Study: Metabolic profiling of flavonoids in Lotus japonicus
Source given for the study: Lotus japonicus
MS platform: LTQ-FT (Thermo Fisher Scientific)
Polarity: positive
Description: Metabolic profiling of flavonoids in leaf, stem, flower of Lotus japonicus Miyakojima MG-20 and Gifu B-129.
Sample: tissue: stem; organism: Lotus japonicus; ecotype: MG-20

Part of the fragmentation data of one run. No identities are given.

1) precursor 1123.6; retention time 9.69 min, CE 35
dominant (50-100%) at m/z 1065.7 1066.7.
intermediate (10-50%) at m/z 1105.7 1067.7 1106.6.
minor (0-10%) at m/z 994.6 1107.7 1037.6 995.7 863.5 1095.6 1038.7 898.7.

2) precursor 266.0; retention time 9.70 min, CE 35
dominant (50-100%) at m/z 249.1.

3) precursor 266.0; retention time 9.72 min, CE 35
dominant (50-100%) at m/z 249.0.

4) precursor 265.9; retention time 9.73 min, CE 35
dominant (50-100%) at m/z 249.1.

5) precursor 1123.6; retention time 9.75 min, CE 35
dominant (50-100%) at m/z 1065.6 1066.6.
intermediate (10-50%) at m/z 1105.6 1067.7 1106.7.
minor (0-10%) at m/z 994.5 1107.8 995.6 1095.6 1096.7 1037.7 1038.7.

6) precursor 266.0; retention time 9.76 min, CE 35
dominant (50-100%) at m/z 249.1.

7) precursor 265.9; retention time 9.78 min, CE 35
dominant (50-100%) at m/z 249.1.

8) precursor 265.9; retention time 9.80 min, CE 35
dominant (50-100%) at m/z 249.1.

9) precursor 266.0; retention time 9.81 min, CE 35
dominant (50-100%) at m/z 249.2.
minor (0-10%) at m/z 248.5.

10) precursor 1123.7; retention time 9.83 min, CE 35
dominant (50-100%) at m/z 1065.6 1066.6.
intermediate (10-50%) at m/z 1105.6 1067.6 1106.7.
minor (0-10%) at m/z 994.6 1107.7 995.6 863.4 1037.6 1095.6 1038.6 1096.6.

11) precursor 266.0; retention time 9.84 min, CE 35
dominant (50-100%) at m/z 249.2.

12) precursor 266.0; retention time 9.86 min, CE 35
dominant (50-100%) at m/z 249.1.

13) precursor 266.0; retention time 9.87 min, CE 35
dominant (50-100%) at m/z 249.0.

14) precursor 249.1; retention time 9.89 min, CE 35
dominant (50-100%) at m/z 173.0.
intermediate (10-50%) at m/z 115.0 117.0.
minor (0-10%) at m/z 175.0 231.1 101.0 174.0.

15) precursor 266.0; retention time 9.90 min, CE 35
dominant (50-100%) at m/z 249.0.

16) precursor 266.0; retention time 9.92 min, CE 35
dominant (50-100%) at m/z 249.0.

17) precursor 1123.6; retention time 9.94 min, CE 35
dominant (50-100%) at m/z 1065.6 1066.6.
intermediate (10-50%) at m/z 1105.6 1067.7 1106.7.
minor (0-10%) at m/z 994.6 995.6 1107.7 1037.6 1095.6 1038.7 863.5 1096.6.

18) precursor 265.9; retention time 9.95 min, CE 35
dominant (50-100%) at m/z 249.1.

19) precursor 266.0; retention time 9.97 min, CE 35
dominant (50-100%) at m/z 249.1.

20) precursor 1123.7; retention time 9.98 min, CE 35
dominant (50-100%) at m/z 1065.6 1066.6.
intermediate (10-50%) at m/z 1105.7 1067.7 1106.7.
minor (0-10%) at m/z 994.7 1107.7 995.6 1037.7 1095.7 863.5 1038.7 1096.7.

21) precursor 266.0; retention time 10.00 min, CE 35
dominant (50-100%) at m/z 249.0.

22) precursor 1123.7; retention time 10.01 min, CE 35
dominant (50-100%) at m/z 1065.6 1066.6.
intermediate (10-50%) at m/z 1105.7 1067.6 1106.7.
minor (0-10%) at m/z 994.6 1107.8 995.7 1037.7 863.5 1038.7 864.5 898.5 1095.6.

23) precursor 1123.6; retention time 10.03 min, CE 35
dominant (50-100%) at m/z 1065.6 1066.6.
intermediate (10-50%) at m/z 1105.7 1067.6 1106.7.
minor (0-10%) at m/z 1107.7 994.5 995.7 1037.6 1096.6 1038.7 1095.5 898.5.

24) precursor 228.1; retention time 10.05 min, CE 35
dominant (50-100%) at m/z 169.1.
minor (0-10%) at m/z 170.2.

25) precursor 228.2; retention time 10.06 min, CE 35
dominant (50-100%) at m/z 169.1.
minor (0-10%) at m/z 170.1.

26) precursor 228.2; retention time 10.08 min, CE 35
dominant (50-100%) at m/z 169.1.
minor (0-10%) at m/z 170.1.

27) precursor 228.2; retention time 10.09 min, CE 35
dominant (50-100%) at m/z 169.1.
minor (0-10%) at m/z 170.2.

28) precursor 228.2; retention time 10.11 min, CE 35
dominant (50-100%) at m/z 169.1.
minor (0-10%) at m/z 170.1.

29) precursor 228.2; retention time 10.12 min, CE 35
dominant (50-100%) at m/z 169.1.
minor (0-10%) at m/z 170.1.

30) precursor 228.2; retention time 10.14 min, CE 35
dominant (50-100%) at m/z 169.1.
minor (0-10%) at m/z 170.2.

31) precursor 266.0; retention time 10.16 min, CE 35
dominant (50-100%) at m/z 249.0.

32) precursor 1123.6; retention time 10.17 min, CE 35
dominant (50-100%) at m/z 1065.6 1066.6.
intermediate (10-50%) at m/z 1105.6 1067.6 1106.7.
minor (0-10%) at m/z 994.6 1107.8 995.5 1095.6 1037.6 1038.6 1096.6 863.4.

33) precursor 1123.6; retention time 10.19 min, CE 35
dominant (50-100%) at m/z 1065.6 1066.6.
intermediate (10-50%) at m/z 1105.7 1067.6 1106.7.
minor (0-10%) at m/z 994.7 1107.8 995.7 1095.5 1037.7 1038.7.

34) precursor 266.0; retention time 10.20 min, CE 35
dominant (50-100%) at m/z 249.0.

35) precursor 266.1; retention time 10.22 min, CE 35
dominant (50-100%) at m/z 249.1.

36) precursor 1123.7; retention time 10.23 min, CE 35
dominant (50-100%) at m/z 1065.7 1066.6.
intermediate (10-50%) at m/z 1105.6 1067.6 1106.6.
minor (0-10%) at m/z 994.5 1107.6 995.6 1095.6 1037.6 863.5 1038.6 1096.5 1061.6.

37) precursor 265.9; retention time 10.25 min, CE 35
dominant (50-100%) at m/z 249.1.

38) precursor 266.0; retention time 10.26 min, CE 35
dominant (50-100%) at m/z 249.1.

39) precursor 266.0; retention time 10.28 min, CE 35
dominant (50-100%) at m/z 249.0.

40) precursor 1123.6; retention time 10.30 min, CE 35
dominant (50-100%) at m/z 1065.6 1066.6.
intermediate (10-50%) at m/z 1105.6 1067.7 1106.6.
minor (0-10%) at m/z 994.6 1107.7 995.5 1037.6 1095.6 863.4.

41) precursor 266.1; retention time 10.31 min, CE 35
dominant (50-100%) at m/z 249.0.

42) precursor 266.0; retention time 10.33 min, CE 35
dominant (50-100%) at m/z 249.1.

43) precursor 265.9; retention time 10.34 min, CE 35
dominant (50-100%) at m/z 249.1.

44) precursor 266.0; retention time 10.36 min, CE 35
dominant (50-100%) at m/z 249.1.

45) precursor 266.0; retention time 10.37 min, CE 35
dominant (50-100%) at m/z 249.0.

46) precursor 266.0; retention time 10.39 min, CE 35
dominant (50-100%) at m/z 249.0.

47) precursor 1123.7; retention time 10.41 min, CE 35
dominant (50-100%) at m/z 1065.6 1066.6.
intermediate (10-50%) at m/z 1067.7 1105.6 1106.6.
minor (0-10%) at m/z 994.5 1107.7 995.5 1037.7 1095.7 863.3 1038.6.

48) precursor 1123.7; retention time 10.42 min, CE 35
dominant (50-100%) at m/z 1065.6 1066.7.
intermediate (10-50%) at m/z 1105.6 1067.6 1106.7.
minor (0-10%) at m/z 1107.8 995.6 994.6 1095.7 1037.7 1096.7 863.5 1038.7.

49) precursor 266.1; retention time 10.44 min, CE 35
dominant (50-100%) at m/z 249.0.

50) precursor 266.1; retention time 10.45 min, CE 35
dominant (50-100%) at m/z 249.1.

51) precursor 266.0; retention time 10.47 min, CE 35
dominant (50-100%) at m/z 249.0.

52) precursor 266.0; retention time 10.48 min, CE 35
dominant (50-100%) at m/z 249.1.

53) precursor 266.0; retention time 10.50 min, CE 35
dominant (50-100%) at m/z 249.0.

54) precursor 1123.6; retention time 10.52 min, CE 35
dominant (50-100%) at m/z 1065.6 1066.6.
intermediate (10-50%) at m/z 1105.7 1067.6 1106.7.
minor (0-10%) at m/z 994.6 1107.8 995.6 1037.6 1095.6 1038.6 1096.7 898.5.

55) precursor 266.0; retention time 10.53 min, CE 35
dominant (50-100%) at m/z 249.1.

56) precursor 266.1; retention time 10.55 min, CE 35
dominant (50-100%) at m/z 249.0.

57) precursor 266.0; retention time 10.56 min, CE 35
dominant (50-100%) at m/z 249.1.

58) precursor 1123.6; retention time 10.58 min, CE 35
dominant (50-100%) at m/z 1065.6 1066.7.
intermediate (10-50%) at m/z 1105.7 1067.6 1106.6.
minor (0-10%) at m/z 994.6 995.6 1107.7 1037.6 1095.7 898.7.

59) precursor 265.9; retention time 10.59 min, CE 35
dominant (50-100%) at m/z 249.1.

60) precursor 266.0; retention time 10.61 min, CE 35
dominant (50-100%) at m/z 249.1.
